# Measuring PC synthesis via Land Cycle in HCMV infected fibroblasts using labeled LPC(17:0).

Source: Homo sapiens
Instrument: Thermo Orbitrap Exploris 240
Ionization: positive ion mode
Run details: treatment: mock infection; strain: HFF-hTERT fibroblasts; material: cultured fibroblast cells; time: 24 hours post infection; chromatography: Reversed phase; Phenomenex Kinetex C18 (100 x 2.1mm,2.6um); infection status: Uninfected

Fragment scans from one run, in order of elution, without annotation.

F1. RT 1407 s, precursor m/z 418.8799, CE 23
mass/charge   Rel. Int.
=======================
     53.040         733
     67.879         734
     87.892         749
    103.035         742
    146.095        1000
    172.857         812
    301.008         757

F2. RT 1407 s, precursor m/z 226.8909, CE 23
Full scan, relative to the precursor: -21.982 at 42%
mass/charge   Rel. Int.
=======================
     51.897         987
     52.004        1000
     93.045         945
    145.000         916
    154.813         904
    200.156         915
    209.003         988

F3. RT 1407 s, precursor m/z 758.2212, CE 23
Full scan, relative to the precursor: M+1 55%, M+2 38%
mass/charge   Rel. Int.
=======================
     80.948          86
     88.978          77
    112.060          66
    117.068          55
    149.045         150
    201.201          53
    204.774          57
    221.085         141
    222.971          58
    225.042         126
    239.096         203
    281.051         373
    295.104          78
    299.061        1000
    341.019         119
    355.070         546
    359.028         303
    415.036         473
    429.089         621
    475.006          64
    503.108         630
    624.567          53
    758.222          64

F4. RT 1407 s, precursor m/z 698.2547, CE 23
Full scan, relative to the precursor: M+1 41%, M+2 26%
mass/charge   Rel. Int.
=======================
    107.147         828
    113.136         929
    159.164         921
    179.084         879
    225.042         951
    239.095         906
    304.004         858
    592.327        1000

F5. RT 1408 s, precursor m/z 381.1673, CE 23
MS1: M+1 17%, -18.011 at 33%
mass/charge   Rel. Int.
=======================
     58.940          61
     77.997          69
    125.972          58
    137.876          63
    272.969          82
    364.736          81
    381.167        1000

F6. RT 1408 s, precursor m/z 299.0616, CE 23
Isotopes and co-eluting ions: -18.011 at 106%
mass/charge   Rel. Int.
=======================
     62.069         460
     69.965         457
     86.938         447
    110.009         481
    171.169         544
    199.223         477
    200.094         450
    202.089        1000
    225.128         772
    240.025         548

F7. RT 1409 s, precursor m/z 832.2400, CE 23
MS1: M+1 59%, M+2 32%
mass/charge   Rel. Int.
=======================
    143.841          66
    170.958          67
    189.241          66
    202.089         128
    221.085         128
    239.095         110
    263.096          68
    281.053         122
    299.063         201
    355.070        1000
    415.036         118
    429.089         121
    444.545          66
    445.769          67
    513.926          79
    563.150          67
    574.103          91

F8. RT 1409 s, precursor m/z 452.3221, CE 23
mass/charge   Rel. Int.
=======================
    118.893         846
    127.169         938
    149.844         944
    209.883         938
    213.879         870
    228.968        1000
    331.975         816

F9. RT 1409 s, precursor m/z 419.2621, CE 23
mass/charge   Rel. Int.
=======================
     72.936         868
     73.935         963
    133.159        1000
    198.033         873

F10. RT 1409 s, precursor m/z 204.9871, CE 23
mass/charge   Rel. Int.
=======================
     69.899         140
    115.872         149
    204.987        1000

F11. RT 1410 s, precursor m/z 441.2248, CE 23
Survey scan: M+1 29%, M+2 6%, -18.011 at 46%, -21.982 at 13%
mass/charge   Rel. Int.
=======================
    170.927          35
    202.089          67
    220.207          37
    322.781          35
    336.206          32
    441.225        1000

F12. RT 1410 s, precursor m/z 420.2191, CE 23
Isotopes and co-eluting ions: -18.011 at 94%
mass/charge   Rel. Int.
=======================
     68.377        1000
     94.456         950
    104.476         925
    106.334         869
    144.796         735
    146.433         797
    150.163         809
    164.501         693
    174.173         724
    181.198         855
    214.601         845
    272.446         730

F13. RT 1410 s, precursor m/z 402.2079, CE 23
mass/charge   Rel. Int.
=======================
    112.047         520
    124.995         527
    174.210         487
    202.089        1000
    285.902         559
    344.101         604

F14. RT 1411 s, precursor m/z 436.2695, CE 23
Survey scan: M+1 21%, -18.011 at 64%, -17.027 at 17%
mass/charge   Rel. Int.
=======================
     69.931         930
     88.978        1000
    192.129         895
    288.748         830
    292.781         797

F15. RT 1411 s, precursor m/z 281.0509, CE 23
mass/charge   Rel. Int.
=======================
    101.053         221
    103.062         216
    168.922         262
    185.193         250
    202.089         403
    228.964        1000
    281.051         735

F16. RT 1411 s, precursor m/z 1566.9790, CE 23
mass/charge   Rel. Int.
=======================
    184.280         882
    297.034         999
    568.597         798
    580.703         768
    598.456         794
    698.442        1000

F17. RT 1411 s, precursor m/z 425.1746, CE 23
mass/charge   Rel. Int.
=======================
    149.850         346
    192.993         265
    228.960         831
    228.974         584
    425.175        1000

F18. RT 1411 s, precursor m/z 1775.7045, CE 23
mass/charge   Rel. Int.
=======================
    171.453         401
    202.089        1000
    430.096         465
    637.849         432
    643.115         472

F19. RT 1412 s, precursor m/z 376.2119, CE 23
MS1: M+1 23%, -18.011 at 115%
mass/charge   Rel. Int.
=======================
     64.040         825
    145.104        1000
    228.814         849
    228.965         930
    260.298         792

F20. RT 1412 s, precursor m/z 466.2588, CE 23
mass/charge   Rel. Int.
=======================
     52.973         915
     67.057         900
    154.949        1000
    327.343         938

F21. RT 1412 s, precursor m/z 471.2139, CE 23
mass/charge   Rel. Int.
=======================
     65.949         147
     75.989         167
    333.921         190
    471.212        1000

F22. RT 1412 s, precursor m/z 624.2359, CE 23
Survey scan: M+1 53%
mass/charge   Rel. Int.
=======================
     96.090         823
    145.809         794
    175.129         785
    189.790        1000
    343.295         811
    430.994         842

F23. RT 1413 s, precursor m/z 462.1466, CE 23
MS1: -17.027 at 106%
mass/charge   Rel. Int.
=======================
    125.913         833
    147.971         955
    196.237         756
    235.207         886
    348.935         791
    421.158        1000

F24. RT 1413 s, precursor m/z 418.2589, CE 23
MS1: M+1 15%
mass/charge   Rel. Int.
=======================
     65.906         735
    147.111         671
    228.966        1000
    233.764         676
    354.727         667
    358.049         777

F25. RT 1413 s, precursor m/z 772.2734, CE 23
mass/charge   Rel. Int.
=======================
     80.948        1000
    120.842         588
    159.914         694
    193.767         565
    205.977         659
    218.859         593
    228.960         960
    228.972         770
    255.917         655
    264.733         571
    265.112         599
    295.103         683
    298.199         663
    330.314         835
    400.219         691
    543.433         632
    664.385         697

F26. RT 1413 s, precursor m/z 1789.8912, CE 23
mass/charge   Rel. Int.
=======================
    150.583         595
    202.089        1000
    432.496         530
    438.795         498
    474.962         518
    892.167         578
    920.288         586
   1112.091         532
   1341.445         511

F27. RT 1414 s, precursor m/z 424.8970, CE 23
mass/charge   Rel. Int.
=======================
     57.991         633
     72.987         521
     75.921         550
     86.123         445
     91.079         593
    128.988         464
    202.089        1000
    264.059         516

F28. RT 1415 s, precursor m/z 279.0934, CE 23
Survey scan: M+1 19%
mass/charge   Rel. Int.
=======================
     65.050          39
    202.089          68
    241.761          57
    272.200          46
    279.093        1000

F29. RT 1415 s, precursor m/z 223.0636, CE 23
mass/charge   Rel. Int.
=======================
     51.971         148
     76.082         152
    223.064        1000

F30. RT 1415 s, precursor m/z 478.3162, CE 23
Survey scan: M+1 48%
mass/charge   Rel. Int.
=======================
     54.420        1000
     88.395         798
    230.487         888
    398.503         949

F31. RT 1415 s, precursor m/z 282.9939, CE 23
mass/charge   Rel. Int.
=======================
    151.927        1000
    165.011         959
    201.088         921

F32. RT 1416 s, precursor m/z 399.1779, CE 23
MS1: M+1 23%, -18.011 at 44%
mass/charge   Rel. Int.
=======================
     50.918          21
     52.005          21
     71.048          21
    133.106          23
    228.965          30
    280.098          23
    333.823          22
    399.178        1000

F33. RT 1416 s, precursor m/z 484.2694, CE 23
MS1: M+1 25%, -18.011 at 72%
mass/charge   Rel. Int.
=======================
    171.800         314
    202.089         725
    402.990         318
    484.276        1000

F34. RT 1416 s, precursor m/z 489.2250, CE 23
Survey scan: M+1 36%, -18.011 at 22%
mass/charge   Rel. Int.
=======================
    244.267          49
    295.081          59
    397.792          54
    418.994          89
    438.384          52
    460.375          53
    489.225        1000

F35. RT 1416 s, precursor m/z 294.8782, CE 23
mass/charge   Rel. Int.
=======================
     67.955         462
    113.070         433
    134.136         428
    152.082         542
    164.921         949
    202.066         819
    202.089        1000

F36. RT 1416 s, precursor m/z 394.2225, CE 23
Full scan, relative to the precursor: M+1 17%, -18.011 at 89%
mass/charge   Rel. Int.
=======================
     66.909         985
     77.008         949
    182.888        1000
    238.822         994
    245.140         983
    329.667         986

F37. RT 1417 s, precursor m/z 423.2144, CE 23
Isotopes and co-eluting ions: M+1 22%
mass/charge   Rel. Int.
=======================
     79.948          66
    139.077          54
    151.041          58
    154.820          55
    182.902          63
    194.953          61
    229.884          68
    423.214        1000

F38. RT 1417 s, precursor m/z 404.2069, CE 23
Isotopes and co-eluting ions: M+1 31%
mass/charge   Rel. Int.
=======================
     50.078         783
     72.945        1000
    144.180         820
    227.254         771
    267.015         932

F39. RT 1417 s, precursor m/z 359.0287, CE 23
mass/charge   Rel. Int.
=======================
     71.000         242
    105.118         301
    136.142         315
    228.971        1000
    254.132         268
    265.999         262

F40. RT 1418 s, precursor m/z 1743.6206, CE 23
mass/charge   Rel. Int.
=======================
    175.604         189
    202.078        1000
    227.487         228
    290.782         190
    306.728         208
    451.305         224
    939.560         212
   1046.046         265
   1197.466         222

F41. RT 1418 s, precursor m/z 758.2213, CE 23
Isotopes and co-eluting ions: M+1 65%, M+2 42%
mass/charge   Rel. Int.
=======================
     80.948          50
    110.853          44
    147.101          42
    149.045          97
    167.055          48
    169.911          46
    201.020          42
    202.078         209
    210.778          43
    221.085         172
    225.043         107
    239.095         165
    281.051         326
    295.103          80
    299.062        1000
    341.019         131
    355.070         404
    359.029         302
    385.093          43
    415.035         446
    429.089         481
    503.108         466

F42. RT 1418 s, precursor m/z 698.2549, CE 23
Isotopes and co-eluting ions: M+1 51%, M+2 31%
mass/charge   Rel. Int.
=======================
     78.017         158
     78.098         159
     88.970         168
    126.105         150
    202.078        1000
    217.059         172
    295.750         154
    370.894         181

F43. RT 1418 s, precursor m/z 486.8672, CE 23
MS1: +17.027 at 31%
mass/charge   Rel. Int.
=======================
     61.025         178
    130.067         209
    181.005         177
    202.078        1000
    203.081         255
    219.913         193
    225.906         177
    357.678         176

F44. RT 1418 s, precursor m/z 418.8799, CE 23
mass/charge   Rel. Int.
=======================
    108.901         213
    202.078        1000
    203.082         212
    225.992         196
    389.875         180

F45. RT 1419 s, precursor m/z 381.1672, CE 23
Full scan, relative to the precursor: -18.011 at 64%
mass/charge   Rel. Int.
=======================
     74.955          54
    158.946          68
    189.039          62
    191.835          72
    202.078         340
    267.052          58
    381.167        1000

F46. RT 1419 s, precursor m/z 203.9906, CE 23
mass/charge   Rel. Int.
=======================
     77.067         189
     81.975         181
     88.978         246
    135.836         167
    202.078        1000
    203.990         998

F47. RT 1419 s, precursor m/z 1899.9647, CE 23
mass/charge   Rel. Int.
=======================
    154.758         158
    167.640         169
    187.636         174
    202.078        1000
    215.043         166
    227.139         165
    227.740         149
    231.698         148
    244.002         177
    246.210         159
    509.060         160
    624.551         196
    653.781         178
    725.623         180
   1358.851         229

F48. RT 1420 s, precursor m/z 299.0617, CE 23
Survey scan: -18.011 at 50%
mass/charge   Rel. Int.
=======================
     84.996         163
     99.124         145
    132.056         157
    202.078        1000
    225.128         189

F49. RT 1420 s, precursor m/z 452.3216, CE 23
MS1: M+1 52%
mass/charge   Rel. Int.
=======================
     63.994         170
     96.015         182
    189.211         180
    202.078        1000
    271.862         171

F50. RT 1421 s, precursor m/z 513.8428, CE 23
mass/charge   Rel. Int.
=======================
     57.015         632
     89.060         688
    103.101         894
    190.988         833
    228.971        1000
    244.248         625
    385.395         734
    434.947         627
    450.912         855
    463.894         817
    484.059         638

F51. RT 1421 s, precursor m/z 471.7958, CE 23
mass/charge   Rel. Int.
=======================
     97.125        1000
    266.005         990
